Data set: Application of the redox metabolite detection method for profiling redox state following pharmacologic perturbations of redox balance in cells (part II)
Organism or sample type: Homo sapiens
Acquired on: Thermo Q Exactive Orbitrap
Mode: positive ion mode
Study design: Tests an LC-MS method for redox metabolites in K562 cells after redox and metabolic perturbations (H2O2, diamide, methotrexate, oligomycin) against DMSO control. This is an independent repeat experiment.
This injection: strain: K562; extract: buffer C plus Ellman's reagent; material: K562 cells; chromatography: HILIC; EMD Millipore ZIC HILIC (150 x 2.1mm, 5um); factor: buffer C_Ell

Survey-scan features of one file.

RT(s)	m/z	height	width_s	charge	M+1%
1180	598.681	2.2e5	15	-	-
1180	776.611	2.2e5	22	-	-
1180	660.681	2.1e5	24	-	-
1180	590.610	2.0e5	22	-	-
1180	622.725	2.0e5	20	-	-
1180	232.040	1.7e5	37	-	-
1180	538.744	1.5e5	17	-	-
1180	798.593	1.5e5	30	-	-
1180	500.723	1.5e5	20	-	-
1180	760.636	1.3e5	17	-	-
1180	736.593	1.3e5	26	-	-
1180	562.723	1.2e5	26	-	-
1180	250.843	1.2e5	26	-	-
1180	538.680	1.1e5	26	-	-
1180	462.767	1.0e5	22	-	-
1180	494.689	1.0e5	33	-	-
1180	738.590	1.0e5	15	-	-
1180	876.568	9.9e4	20	-	-
1180	600.679	9.6e4	33	-	-
1180	898.549	9.6e4	15	-	-
1180	362.811	9.4e4	20	-	-
1180	836.548	9.4e4	30	-	-
1180	854.520	8.5e4	24	-	-
1180	680.654	8.0e4	28	-	-
1180	723.236	7.8e4	24	-	-
1180	738.653	7.6e4	22	-	-
1180	336.810	7.2e4	41	-	-
1180	180.877	7.1e4	20	-	-
1180	757.599	6.8e4	11	-	-
1180	838.545	6.8e4	22	-	-
1180	540.742	6.7e4	20	-	-
1180	700.636	6.6e4	30	-	-
1180	607.668	6.6e4	11	-	-
1180	178.867	5.8e4	17	-	-
1180	526.689	5.6e4	17	-	-
1180	860.592	5.2e4	20	-	-
1180	174.896	5.0e4	55	-	-
1180	596.676	5.0e4	17	-	-
1180	756.563	4.9e4	24	-	-
1180	421.173	4.9e4	46	-	-
1182	234.839	8.2e5	22	-	-
1182	180.871	7.1e5	20	-	-
1182	476.743	6.8e5	22	-	-
1182	452.699	5.8e5	17	-	-
1182	514.699	5.7e5	20	-	-
1182	576.699	5.4e5	20	1	10
1182	138.919	4.9e5	22	-	-
1182	638.699	4.2e5	20	-	-
1182	676.654	3.9e5	20	1	17
1182	338.831	3.8e5	20	-	-
1182	176.867	3.2e5	22	-	-
1182	176.883	3.1e5	13	-	-
1182	516.698	2.8e5	20	-	-
1182	454.697	2.7e5	17	-	-
1182	640.697	2.3e5	17	-	-
1182	277.094	1.8e5	41	-	-
1182	508.665	1.8e5	22	-	-
1182	616.653	1.7e5	22	-	-
1182	814.567	1.5e5	24	-	-
1182	752.566	1.5e5	22	-	-
1182	592.609	1.4e5	22	-	-
1182	754.565	1.1e5	24	-	-
1182	510.663	1.1e5	22	-	-
1182	418.739	9.9e4	20	-	-
1182	236.837	9.5e4	20	-	-
1182	176.865	9.5e4	24	-	-
1182	440.785	9.5e4	17	-	-
1182	380.783	9.0e4	17	-	-
1182	140.917	8.6e4	22	-	-
1182	818.565	8.5e4	15	-	-
1182	914.523	8.2e4	22	-	-
1182	176.862	8.0e4	13	-	-
1182	212.851	7.9e4	48	-	-
1182	280.827	7.6e4	20	-	-
1182	790.521	7.5e4	24	-	-
1182	518.696	6.7e4	26	-	-
1182	176.937	6.3e4	22	-	-
1182	480.739	6.2e4	17	-	-
1182	807.578	5.3e4	20	-	-
1182	728.521	4.9e4	15	-	-
1185	372.751	6.3e5	17	-	-
1185	552.656	3.2e5	22	1	23
1185	478.741	3.1e5	17	-	-
1185	176.884	2.2e5	17	-	-
1185	778.609	1.5e5	24	-	-
1185	654.609	1.3e5	22	-	-
1185	374.749	1.1e5	17	-	-
1185	176.886	1.1e5	17	-	-
1185	172.919	1.1e5	48	-	-
1185	580.696	6.8e4	20	-	-
1185	642.696	6.3e4	17	-	-
1185	223.063	5.2e4	33	-	-
1187	714.610	2.2e5	22	1	35
1187	652.610	1.9e5	22	-	-
1187	816.565	1.5e5	22	-	-
1187	340.829	1.3e5	20	-	-
1187	792.520	8.1e4	13	-	-
1187	178.865	7.6e4	20	-	-
1187	176.812	7.5e4	17	-	-
1187	615.654	7.1e4	22	-	-
